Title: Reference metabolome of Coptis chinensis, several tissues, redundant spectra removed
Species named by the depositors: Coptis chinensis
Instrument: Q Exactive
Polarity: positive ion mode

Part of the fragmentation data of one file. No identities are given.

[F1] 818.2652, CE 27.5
strong (>30%): 319.0840 334.1073
medium (5-30%): 290.0810 304.0606 318.0760 818.2651

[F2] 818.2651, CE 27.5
strong (>30%): 319.0838 334.1072 818.2637
medium (5-30%): 290.0809 304.0600 318.0760
weak (<5%): 336.1227

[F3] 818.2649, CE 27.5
strong (>30%): 319.0837 334.1072 818.2645
medium (5-30%): 290.0807 304.0603 318.0759

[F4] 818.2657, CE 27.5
strong (>30%): 319.0839 334.1073 818.2645
medium (5-30%): 290.0808 304.0604 318.0761
weak (<5%): 320.0918 336.1235

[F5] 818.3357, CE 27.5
strong (>30%): 319.0831 334.1065
medium (5-30%): 818.3402
weak (<5%): 290.0800 304.0600 318.0750

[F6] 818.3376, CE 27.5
strong (>30%): 319.0841 334.1074
medium (5-30%): 818.3383
weak (<5%): 290.0806 318.0759

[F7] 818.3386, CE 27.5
strong (>30%): 319.0839 334.1073
medium (5-30%): 290.0814 318.0763 818.3366
weak (<5%): 304.0599

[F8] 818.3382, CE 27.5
strong (>30%): 319.0839 334.1074
medium (5-30%): 318.0766 818.3392
weak (<5%): 290.0804 304.0606

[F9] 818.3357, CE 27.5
strong (>30%): 319.0831 334.1065
medium (5-30%): 818.3402
weak (<5%): 290.0800 304.0600 318.0750

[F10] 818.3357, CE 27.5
strong (>30%): 319.0831 334.1065
medium (5-30%): 818.3402
weak (<5%): 290.0800 304.0600 318.0750

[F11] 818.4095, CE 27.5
strong (>30%): 319.0836 334.1071 818.4127
medium (5-30%): 290.0807 318.0755
weak (<5%): 304.0600 320.0902 336.1196

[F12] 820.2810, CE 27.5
strong (>30%): 319.0839 334.1073 820.2808
medium (5-30%): 290.0808 304.0604 318.0763

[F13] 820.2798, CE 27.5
strong (>30%): 319.0840 334.1073 336.1227 820.2751
medium (5-30%): 290.0811 304.0599 318.0753 320.0915 321.1003 666.3838

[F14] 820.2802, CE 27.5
strong (>30%): 319.0840 334.1074 820.2809
medium (5-30%): 290.0810 304.0604 318.0761

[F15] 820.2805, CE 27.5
strong (>30%): 319.0839 334.1073 820.2808
medium (5-30%): 290.0810 304.0602 318.0759
weak (<5%): 336.1229

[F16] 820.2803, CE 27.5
strong (>30%): 319.0837 334.1071 820.2792
medium (5-30%): 290.0816 304.0598 318.0755 336.1227
weak (<5%): 320.0904

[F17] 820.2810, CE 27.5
strong (>30%): 319.0839 334.1072 820.2803
medium (5-30%): 290.0813 304.0608 318.0758 320.0915 336.1227
weak (<5%): 322.1069 350.1018 350.1402

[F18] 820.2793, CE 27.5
strong (>30%): 319.0836 334.1071 820.2800
medium (5-30%): 174.0552 290.0811 304.0602 318.0753 320.0925 321.0971 336.1230 359.1505

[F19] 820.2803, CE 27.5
strong (>30%): 319.0840 334.1073 820.2808
medium (5-30%): 290.0809 304.0603 318.0760 336.1229
weak (<5%): 321.0999

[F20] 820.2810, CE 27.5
strong (>30%): 319.0839 334.1073 820.2808
medium (5-30%): 290.0808 304.0604 318.0763

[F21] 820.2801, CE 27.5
strong (>30%): 319.0837 334.1071 820.2782
medium (5-30%): 290.0806 304.0598 318.0759
weak (<5%): 335.1107

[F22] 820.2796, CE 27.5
strong (>30%): 319.0838 334.1071 820.2802
medium (5-30%): 290.0811 304.0604 318.0759 336.1226
weak (<5%): 321.0988

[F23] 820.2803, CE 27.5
strong (>30%): 319.0836 334.1071 820.2786
medium (5-30%): 290.0805 304.0601 318.0753 320.0911 321.0969 336.1223

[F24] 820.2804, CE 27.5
strong (>30%): 319.0837 334.1071 820.2795
medium (5-30%): 290.0810 304.0606 318.0762
weak (<5%): 302.0811 336.1229

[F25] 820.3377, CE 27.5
strong (>30%): 181.0860 205.0856 321.1117 336.1266 367.1537
medium (5-30%): 166.0621 190.0625 199.0751 304.1077 305.1167 319.0815 320.0906 334.1073 427.1743

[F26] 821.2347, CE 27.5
strong (>30%): 821.2345
weak (<5%): 91.0549 92.0586 259.9426 309.0749 310.0822 331.0580 347.0537 367.2350 427.1201 475.0500 585.0649 585.1522 703.1955

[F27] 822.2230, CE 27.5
strong (>30%): 335.0786 350.1022 822.2221
medium (5-30%): 306.0758 320.0551 334.1078
weak (<5%): 334.0706

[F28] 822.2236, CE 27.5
strong (>30%): 335.0784 350.1022 822.2139
medium (5-30%): 306.0760 318.0757 319.0836 320.0550 320.0913 334.0702 334.1074 336.1226

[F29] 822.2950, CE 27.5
strong (>30%): 319.0838 334.1072 822.2972
medium (5-30%): 290.0814 304.0602 318.0757 320.0898 338.1373
weak (<5%): 335.1112 336.1204

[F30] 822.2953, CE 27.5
strong (>30%): 319.0838 334.1071 822.2963
medium (5-30%): 290.0807 304.0598 318.0758
